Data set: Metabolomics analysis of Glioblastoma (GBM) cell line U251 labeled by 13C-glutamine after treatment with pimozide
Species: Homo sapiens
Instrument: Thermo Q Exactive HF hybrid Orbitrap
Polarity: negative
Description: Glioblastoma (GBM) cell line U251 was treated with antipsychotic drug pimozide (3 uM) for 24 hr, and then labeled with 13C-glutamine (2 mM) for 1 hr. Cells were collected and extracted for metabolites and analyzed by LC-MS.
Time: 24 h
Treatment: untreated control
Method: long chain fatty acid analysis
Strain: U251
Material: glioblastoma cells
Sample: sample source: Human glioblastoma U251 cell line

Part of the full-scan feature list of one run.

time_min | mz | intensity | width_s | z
14.89 | 451.308 | 5.4e4 | 3 | -
14.89 | 429.175 | 1.0e5 | 3 | 1
14.89 | 424.228 | 7.1e4 | 4 | -
14.89 | 379.281 | 6.9e4 | 4 | -
14.89 | 492.310 | 1.8e5 | 5 | -
14.89 | 191.014 | 5.5e4 | 12 | -
14.90 | 377.283 | 1.9e5 | 4 | 1
14.90 | 441.232 | 1.7e5 | 4 | -
14.90 | 415.306 | 9.1e4 | 4 | 1
14.90 | 402.302 | 1.4e5 | 3 | -
14.90 | 429.322 | 8.0e4 | 3 | -
14.90 | 699.397 | 5.9e4 | 2 | -
14.90 | 196.026 | 1.6e5 | 6 | -
14.90 | 431.301 | 6.5e4 | 3 | -
14.90 | 701.039 | 5.2e4 | 3 | -
14.90 | 467.374 | 8.7e4 | 3 | 1
14.90 | 234.975 | 7.8e4 | 19 | -
14.90 | 698.394 | 1.1e5 | 2 | -
14.90 | 403.306 | 5.4e4 | 3 | -
14.91 | 718.419 | 2.4e5 | 2 | 1
14.91 | 213.016 | 5.9e4 | 8 | -
14.91 | 325.275 | 5.0e4 | 6 | -
14.91 | 691.401 | 3.2e5 | 2 | 1
14.91 | 701.430 | 2.0e5 | 2 | 1
14.91 | 220.961 | 5.7e4 | 18 | -
14.91 | 199.134 | 5.3e4 | 3 | -
14.91 | 299.260 | 1.3e5 | 3 | -
14.91 | 715.444 | 6.5e4 | 2 | -
14.92 | 327.291 | 5.6e4 | 3 | -
14.92 | 738.494 | 5.6e4 | 3 | 1
14.96 | 355.286 | 2.9e5 | 5 | -
14.96 | 485.349 | 8.0e4 | 3 | 1
14.97 | 347.227 | 1.6e5 | 12 | -
14.97 | 356.289 | 7.0e4 | 5 | -
14.97 | 293.249 | 3.2e5 | 3 | 1
14.97 | 355.322 | 2.0e5 | 3 | 1
14.98 | 368.318 | 7.2e4 | 3 | 1
14.99 | 536.372 | 6.2e4 | 3 | -
15.00 | 491.338 | 7.3e4 | 3 | 1
15.00 | 477.323 | 1.1e5 | 3 | 1
15.03 | 262.976 | 5.9e4 | 16 | -
15.04 | 624.426 | 5.2e4 | 3 | -
15.05 | 344.979 | 5.4e4 | 14 | -
15.06 | 439.322 | 5.4e4 | 3 | -
15.06 | 485.349 | 2.3e5 | 3 | 1
15.06 | 393.278 | 7.4e4 | 3 | 1
15.07 | 375.293 | 6.8e4 | 3 | 1
15.08 | 317.249 | 1.4e5 | 3 | -
15.08 | 351.291 | 1.2e5 | 3 | 1
15.09 | 390.227 | 8.4e4 | 3 | -
15.09 | 351.254 | 2.3e5 | 3 | 1
15.09 | 633.488 | 1.6e5 | 2 | 1
15.09 | 469.255 | 5.3e4 | 3 | -
15.09 | 405.175 | 2.3e5 | 3 | 1
15.09 | 445.167 | 9.7e4 | 3 | -
15.09 | 441.224 | 9.0e4 | 3 | -
15.09 | 341.225 | 6.2e4 | 2 | -
15.10 | 309.262 | 9.4e4 | 3 | -
15.10 | 448.995 | 4.9e4 | 21 | -
15.10 | 645.548 | 1.9e5 | 3 | 1
15.10 | 455.240 | 1.3e5 | 3 | 1
15.11 | 383.319 | 1.6e5 | 3 | 1
15.11 | 382.297 | 1.1e5 | 5 | -
15.11 | 479.337 | 8.1e4 | 3 | -
15.11 | 578.347 | 7.7e4 | 9 | -
15.11 | 609.488 | 7.5e4 | 2 | 1
15.12 | 256.847 | 5.7e4 | 15 | -
15.12 | 376.272 | 5.1e4 | 4 | -
15.12 | 272.998 | 5.5e4 | 166 | -
15.13 | 244.987 | 6.1e4 | 23 | -
15.13 | 377.265 | 7.1e4 | 4 | -
15.13 | 411.348 | 2.5e5 | 4 | 1
15.13 | 192.990 | 5.0e4 | 22 | -
15.13 | 375.268 | 1.9e5 | 6 | -
15.14 | 467.338 | 1.4e5 | 3 | 1
15.14 | 454.326 | 6.4e4 | 3 | -
15.14 | 419.035 | 5.8e4 | 22 | -
15.15 | 401.005 | 5.2e4 | 5 | -
15.15 | 294.253 | 7.5e4 | 3 | -
15.15 | 233.005 | 5.3e4 | 53 | -
15.16 | 268.986 | 5.0e4 | 22 | -
15.16 | 237.036 | 4.9e4 | 1 | -
15.16 | 356.998 | 6.0e4 | 82 | -
15.16 | 505.010 | 5.9e4 | 3 | -
15.16 | 373.297 | 4.9e4 | 1 | -
15.16 | 293.249 | 3.3e5 | 3 | -
15.16 | 383.259 | 1.8e5 | 3 | -
15.16 | 439.379 | 1.2e5 | 5 | -
15.16 | 228.991 | 7.9e4 | 23 | -
15.16 | 313.011 | 5.6e4 | 53 | -
15.16 | 465.212 | 7.5e4 | 5 | -
15.16 | 341.270 | 5.8e4 | 5 | -
15.16 | 384.261 | 7.8e4 | 2 | -
15.16 | 653.301 | 6.3e4 | 3 | -
15.16 | 336.230 | 5.6e4 | 4 | -
15.17 | 513.241 | 6.3e4 | 4 | -
15.17 | 259.119 | 7.5e4 | 13 | -
15.17 | 432.242 | 6.6e4 | 1 | -
15.17 | 680.452 | 6.0e4 | 1 | 1
15.17 | 315.008 | 5.6e4 | 17 | -
15.18 | 587.500 | 1.5e5 | 6 | -
15.18 | 567.519 | 8.9e4 | 2 | -
15.18 | 467.229 | 6.0e4 | 1 | -
15.18 | 361.152 | 5.7e4 | 3 | -
15.18 | 331.022 | 5.4e4 | 6 | -
15.18 | 231.007 | 5.3e4 | 82 | -
15.18 | 286.266 | 1.1e5 | 3 | -
15.18 | 668.494 | 9.4e4 | 3 | -
15.18 | 445.255 | 2.1e5 | 4 | -
15.18 | 273.098 | 5.9e4 | 3 | -
15.18 | 271.119 | 5.9e4 | 4 | -
15.18 | 366.227 | 1.5e5 | 4 | 1
15.18 | 245.103 | 8.3e4 | 11 | -
15.18 | 273.134 | 7.7e4 | 13 | -
15.18 | 300.992 | 6.6e4 | 83 | -
15.18 | 646.428 | 2.6e5 | 3 | 1
15.18 | 301.011 | 9.6e4 | 21 | -
15.18 | 345.156 | 7.2e4 | 11 | -
15.19 | 335.226 | 3.2e5 | 4 | -
15.19 | 287.269 | 1.9e5 | 3 | -
15.19 | 317.226 | 1.8e5 | 3 | 1
15.19 | 400.148 | 1.4e5 | 3 | 1
15.19 | 379.180 | 1.0e5 | 3 | -
15.19 | 324.255 | 3.2e5 | 4 | 1
15.19 | 431.240 | 2.5e5 | 7 | -
15.19 | 667.491 | 1.9e5 | 4 | -
15.19 | 247.001 | 1.1e5 | 165 | -
15.19 | 299.015 | 9.6e4 | 9 | -
15.19 | 679.448 | 8.3e4 | 4 | -
15.19 | 346.237 | 6.7e4 | 1 | -
15.19 | 537.488 | 1.2e5 | 5 | 1
15.19 | 561.380 | 7.2e4 | 1 | -
15.19 | 377.237 | 7.2e4 | 5 | -
15.19 | 653.475 | 1.1e5 | 4 | -
15.19 | 421.167 | 9.8e4 | 5 | -
15.19 | 333.246 | 6.4e4 | 1 | -
15.20 | 245.003 | 7.8e4 | 59 | -
15.20 | 303.008 | 7.5e4 | 10 | -
15.20 | 265.011 | 6.6e4 | 24 | -
15.20 | 315.028 | 5.8e4 | 10 | -
15.20 | 562.389 | 2.1e5 | 3 | -
15.20 | 289.011 | 8.7e4 | 167 | -
15.20 | 457.211 | 8.4e4 | 8 | -
15.20 | 309.171 | 7.9e4 | 5 | -
15.20 | 271.020 | 6.6e4 | 29 | -
15.20 | 543.281 | 7.0e4 | 2 | -
15.20 | 325.012 | 5.6e4 | 61 | -
15.20 | 417.223 | 1.1e5 | 8 | -
15.20 | 271.002 | 6.6e4 | 42 | -
15.21 | 287.033 | 6.0e4 | 23 | -
15.21 | 212.661 | 5.5e4 | 2 | -
15.21 | 322.995 | 5.4e4 | 59 | -
15.21 | 337.276 | 1.1e5 | 3 | 1
15.21 | 332.999 | 6.2e4 | 24 | -
15.21 | 286.996 | 6.1e4 | 84 | -
15.21 | 336.992 | 5.4e4 | 61 | -
15.21 | 613.397 | 9.9e4 | 3 | -
15.21 | 200.999 | 6.4e4 | 2 | -
15.21 | 455.333 | 2.0e5 | 4 | 1
15.21 | 262.994 | 7.0e4 | 30 | -
15.21 | 450.997 | 5.5e4 | 12 | -
15.21 | 353.025 | 5.4e4 | 32 | -
15.21 | 287.113 | 5.2e4 | 5 | -
15.22 | 519.026 | 5.5e4 | 3 | -
15.22 | 483.369 | 5.0e4 | 1 | -
15.22 | 311.014 | 5.0e4 | 40 | -
15.22 | 454.340 | 1.6e5 | 3 | -
15.22 | 480.354 | 1.5e5 | 3 | 1
15.22 | 443.196 | 6.6e4 | 9 | -
15.22 | 517.283 | 5.7e4 | 2 | -
15.22 | 188.999 | 5.8e4 | 57 | -
15.22 | 262.226 | 5.4e4 | 9 | -
15.23 | 383.015 | 6.0e4 | 12 | -
15.23 | 335.015 | 5.5e4 | 15 | -
15.23 | 417.357 | 5.4e4 | 1 | -
15.23 | 487.021 | 5.3e4 | 57 | -
15.23 | 742.505 | 5.2e4 | 2 | -
15.23 | 261.223 | 2.8e5 | 11 | -
15.23 | 437.026 | 7.1e4 | 25 | -
15.23 | 305.004 | 6.8e4 | 58 | -
15.23 | 253.011 | 5.3e4 | 4 | -
15.24 | 260.998 | 5.7e4 | 57 | -
15.24 | 457.370 | 5.5e4 | 2 | -
15.24 | 664.457 | 1.4e5 | 3 | 1
15.24 | 211.001 | 7.1e4 | 82 | -
15.24 | 650.442 | 2.8e5 | 3 | 1
15.25 | 240.991 | 5.5e4 | 60 | -
15.25 | 353.307 | 6.3e4 | 5 | -
15.25 | 666.062 | 5.8e4 | 5 | 1
15.27 | 613.541 | 6.8e4 | 2 | -
15.27 | 499.364 | 1.8e5 | 3 | -
15.27 | 706.525 | 1.4e5 | 4 | -
15.27 | 489.277 | 5.3e4 | 4 | -
15.27 | 234.975 | 6.7e4 | 55 | -
15.27 | 371.281 | 6.3e4 | 4 | -
15.27 | 562.416 | 7.0e4 | 2 | 1
15.27 | 331.002 | 5.2e4 | 38 | -
15.27 | 500.368 | 5.9e4 | 3 | -
15.28 | 689.575 | 2.2e5 | 2 | 1
15.28 | 373.297 | 8.2e4 | 3 | -
15.28 | 705.522 | 3.1e5 | 3 | -
15.28 | 387.312 | 9.2e4 | 3 | 1
15.28 | 739.407 | 8.8e4 | 7 | -
15.28 | 334.275 | 6.6e4 | 3 | -
15.29 | 443.296 | 8.3e4 | 3 | 1
15.29 | 377.270 | 1.9e5 | 3 | 1
15.30 | 413.268 | 3.1e5 | 3 | 1
15.30 | 431.191 | 1.1e5 | 4 | 1
15.30 | 481.255 | 9.5e4 | 3 | -
15.30 | 685.521 | 5.8e4 | 2 | 1
15.30 | 739.591 | 5.5e4 | 2 | 1
15.30 | 663.537 | 1.2e5 | 2 | 1
15.30 | 465.016 | 5.9e4 | 30 | -
15.30 | 293.249 | 2.3e5 | 3 | 1
15.30 | 450.323 | 1.1e5 | 3 | 1
15.30 | 428.317 | 6.8e4 | 3 | 1
15.30 | 248.999 | 5.2e4 | 60 | -
15.33 | 315.255 | 1.1e5 | 4 | 1
15.33 | 337.237 | 8.6e4 | 7 | -
15.33 | 283.265 | 5.9e4 | 3 | -
15.33 | 764.509 | 5.5e4 | 8 | 1
15.33 | 351.253 | 5.4e4 | 4 | -
15.35 | 439.274 | 3.3e5 | 6 | 1
15.36 | 613.398 | 1.3e5 | 3 | 1
15.36 | 499.365 | 2.0e5 | 3 | 1
15.37 | 283.254 | 1.5e5 | 3 | 1
15.38 | 299.260 | 2.0e5 | 3 | 1
15.38 | 461.349 | 3.2e5 | 3 | 1
15.38 | 475.365 | 2.1e5 | 3 | 1
15.38 | 624.463 | 1.2e5 | 3 | -
15.38 | 353.307 | 4.9e4 | 4 | -
15.39 | 625.467 | 5.1e4 | 3 | -
15.39 | 610.448 | 2.7e5 | 3 | 1
15.40 | 424.381 | 6.1e4 | 3 | 1
15.40 | 429.323 | 6.9e4 | 3 | -
15.41 | 443.343 | 1.1e5 | 3 | -
15.41 | 442.342 | 7.7e4 | 3 | -
15.42 | 441.339 | 1.4e5 | 3 | -
15.42 | 444.347 | 6.1e4 | 3 | -
15.42 | 380.318 | 5.7e4 | 3 | -
15.45 | 327.291 | 9.1e4 | 3 | -
15.45 | 283.266 | 2.7e5 | 9 | 1
15.45 | 373.297 | 6.8e4 | 3 | 1
15.45 | 387.312 | 7.6e4 | 3 | 1
15.47 | 725.325 | 1.0e5 | 3 | -
15.48 | 349.237 | 8.7e4 | 4 | -
15.48 | 671.269 | 3.2e5 | 3 | 1
15.48 | 391.268 | 1.4e5 | 5 | -
15.48 | 363.252 | 6.2e4 | 3 | -
15.48 | 520.377 | 1.3e5 | 4 | 1
15.48 | 353.307 | 8.8e4 | 3 | 1
15.49 | 608.431 | 1.2e5 | 3 | -
15.49 | 351.252 | 1.8e5 | 3 | 1
15.50 | 419.239 | 6.4e4 | 3 | -
15.50 | 315.255 | 3.0e5 | 3 | 1
15.50 | 641.429 | 9.2e4 | 4 | 1
15.50 | 337.236 | 2.3e5 | 3 | 1
15.50 | 421.264 | 9.8e4 | 8 | -
15.50 | 622.447 | 5.5e4 | 3 | -
15.51 | 327.255 | 1.8e5 | 4 | 1
15.51 | 455.375 | 5.7e4 | 5 | -
15.54 | 763.565 | 9.1e4 | 3 | -
15.54 | 743.461 | 5.5e4 | 3 | 1
15.55 | 405.265 | 6.8e4 | 3 | 1
15.55 | 354.293 | 5.1e4 | 3 | -
15.56 | 483.300 | 1.5e5 | 5 | 1
15.57 | 353.270 | 1.9e5 | 3 | -
15.57 | 375.252 | 1.2e5 | 3 | 1
15.57 | 389.268 | 7.7e4 | 3 | 1
15.57 | 636.463 | 8.7e4 | 5 | -
15.57 | 511.340 | 6.1e4 | 4 | -
15.58 | 365.237 | 1.0e5 | 6 | -
15.58 | 432.348 | 1.2e5 | 3 | -
15.58 | 497.327 | 1.1e5 | 4 | 1
15.58 | 433.352 | 1.0e5 | 3 | -
15.58 | 434.355 | 6.9e4 | 3 | -
15.58 | 435.356 | 5.6e4 | 3 | -
15.58 | 444.342 | 5.1e4 | 3 | -
15.59 | 443.338 | 1.6e5 | 4 | -
15.60 | 690.474 | 8.3e4 | 3 | -
15.60 | 396.219 | 5.4e4 | 3 | -
15.61 | 766.527 | 1.2e5 | 5 | -
15.61 | 676.459 | 1.9e5 | 3 | 1
15.61 | 785.509 | 7.7e4 | 3 | 1
15.61 | 714.522 | 5.0e4 | 3 | -
15.61 | 799.525 | 6.7e4 | 3 | -
15.61 | 789.450 | 6.2e4 | 3 | -
15.61 | 780.543 | 5.5e4 | 5 | -
15.62 | 425.364 | 5.5e4 | 3 | 1
15.62 | 767.530 | 5.6e4 | 5 | 1
15.65 | 457.255 | 5.3e4 | 3 | 1
15.65 | 354.273 | 5.6e4 | 3 | -
15.66 | 375.252 | 2.2e5 | 3 | 1
15.66 | 389.268 | 1.3e5 | 3 | -
15.66 | 353.270 | 2.3e5 | 3 | -
15.66 | 415.322 | 1.9e5 | 3 | 1
15.68 | 355.286 | 1.8e5 | 3 | -
15.71 | 479.375 | 7.0e4 | 3 | -
15.71 | 790.526 | 7.7e4 | 4 | -
15.72 | 527.325 | 7.1e4 | 5 | -
15.73 | 325.275 | 2.1e5 | 4 | 1
15.73 | 399.252 | 6.2e4 | 3 | 1
15.73 | 485.349 | 5.9e4 | 3 | 1
15.74 | 341.270 | 7.2e4 | 4 | -
15.75 | 353.307 | 2.7e5 | 3 | 1
15.75 | 525.380 | 1.5e5 | 4 | 1
15.75 | 397.333 | 9.9e4 | 3 | 1
15.77 | 664.457 | 8.5e4 | 3 | 1
15.78 | 427.235 | 2.1e5 | 3 | 1
15.78 | 441.250 | 1.1e5 | 3 | 1
15.80 | 714.474 | 7.1e4 | 3 | 1
15.82 | 425.268 | 1.0e5 | 3 | -
15.82 | 438.396 | 9.5e4 | 3 | 1
15.82 | 439.283 | 6.8e4 | 3 | 1
15.82 | 571.353 | 5.2e4 | 5 | -
15.83 | 697.434 | 9.0e4 | 3 | -
15.84 | 403.263 | 8.9e4 | 3 | 1
15.84 | 375.252 | 6.9e4 | 3 | -
15.84 | 479.338 | 6.4e4 | 3 | 1
15.84 | 353.270 | 5.2e4 | 4 | -
15.87 | 479.375 | 7.2e4 | 8 | 1
15.87 | 719.537 | 2.4e5 | 3 | 1
15.87 | 380.308 | 5.5e4 | 4 | 1
15.88 | 777.580 | 1.6e5 | 3 | 1
15.89 | 555.286 | 5.7e4 | 8 | 1
15.91 | 541.270 | 9.9e4 | 8 | -
15.91 | 395.354 | 7.8e4 | 5 | 1
15.93 | 641.428 | 6.3e4 | 4 | -
15.95 | 424.380 | 7.6e4 | 3 | 1
15.95 | 778.520 | 7.7e4 | 3 | 1
15.96 | 375.268 | 5.3e4 | 3 | -
15.97 | 792.542 | 2.5e5 | 4 | 1
15.98 | 475.289 | 2.0e5 | 10 | 1
15.98 | 455.339 | 5.0e4 | 4 | -
15.99 | 379.298 | 5.3e4 | 2 | -
15.99 | 389.328 | 2.8e5 | 3 | 1
15.99 | 196.026 | 1.4e5 | 4 | -
15.99 | 298.284 | 6.4e4 | 4 | -
16.00 | 355.286 | 1.3e5 | 3 | -
16.00 | 731.537 | 9.8e4 | 3 | 1
16.00 | 763.565 | 9.7e4 | 3 | 1
16.00 | 717.522 | 2.0e5 | 3 | 1
16.01 | 358.995 | 9.8e4 | 59 | -
16.01 | 790.526 | 7.6e4 | 5 | -
16.01 | 297.280 | 3.2e5 | 5 | -
16.02 | 345.280 | 1.9e5 | 3 | 1
16.03 | 262.976 | 6.9e4 | 52 | -
16.04 | 481.332 | 5.7e4 | 3 | -
16.04 | 401.328 | 5.0e4 | 3 | 1
16.05 | 344.979 | 6.4e4 | 30 | -
16.06 | 463.343 | 1.6e5 | 3 | 1
16.06 | 477.359 | 1.1e5 | 3 | 1
16.10 | 455.339 | 5.4e4 | 3 | 1
16.11 | 766.527 | 2.6e5 | 3 | 1
16.11 | 310.276 | 1.6e5 | 3 | 1
16.11 | 383.296 | 8.9e4 | 3 | 1
16.11 | 227.166 | 6.1e4 | 3 | -
16.11 | 780.543 | 1.2e5 | 3 | 1
16.11 | 719.537 | 5.3e4 | 3 | -
16.12 | 469.256 | 5.8e4 | 2 | 1
16.13 | 483.271 | 9.5e4 | 3 | 1
16.13 | 749.549 | 7.7e4 | 3 | -
16.13 | 667.569 | 3.0e5 | 2 | 1
16.13 | 689.552 | 1.1e5 | 2 | 1
16.13 | 473.203 | 5.1e4 | 3 | -
16.13 | 735.533 | 1.4e5 | 2 | 1
16.13 | 337.293 | 8.8e4 | 3 | 1
16.13 | 418.258 | 5.4e4 | 3 | -
16.15 | 433.207 | 1.8e5 | 3 | 1
16.15 | 639.535 | 1.6e5 | 2 | 1
16.15 | 675.597 | 9.4e4 | 2 | 1
16.15 | 401.005 | 5.4e4 | 4 | -
16.15 | 239.093 | 4.9e4 | 13 | -
16.16 | 369.258 | 1.2e5 | 2 | -
16.16 | 419.193 | 6.2e4 | 6 | -
16.16 | 213.077 | 5.7e4 | 5 | -
16.16 | 317.161 | 5.6e4 | 6 | -
16.16 | 227.093 | 5.5e4 | 10 | -
16.16 | 239.015 | 5.6e4 | 15 | -
16.16 | 384.313 | 9.6e4 | 2 | -
16.16 | 433.014 | 6.1e4 | 1 | -
16.16 | 319.039 | 6.7e4 | 4 | -
16.16 | 329.005 | 5.4e4 | 58 | -
16.16 | 468.231 | 1.3e5 | 2 | -
16.16 | 466.232 | 9.9e4 | 2 | -
16.16 | 475.290 | 9.3e4 | 4 | -
16.16 | 361.012 | 6.4e4 | 16 | -
16.16 | 259.082 | 6.3e4 | 3 | -
16.16 | 423.183 | 5.6e4 | 1 | -
16.17 | 441.232 | 1.8e5 | 2 | 1
16.17 | 259.118 | 9.3e4 | 4 | -
16.17 | 367.274 | 8.5e4 | 4 | -
16.17 | 504.407 | 1.4e5 | 2 | -
16.17 | 545.384 | 6.4e4 | 2 | -
16.17 | 231.088 | 9.1e4 | 4 | -
16.18 | 459.226 | 1.1e5 | 1 | -
16.18 | 212.998 | 7.5e4 | 1 | -
16.18 | 381.196 | 3.0e5 | 3 | -
16.18 | 293.176 | 1.6e5 | 6 | -
16.18 | 343.286 | 1.6e5 | 4 | -
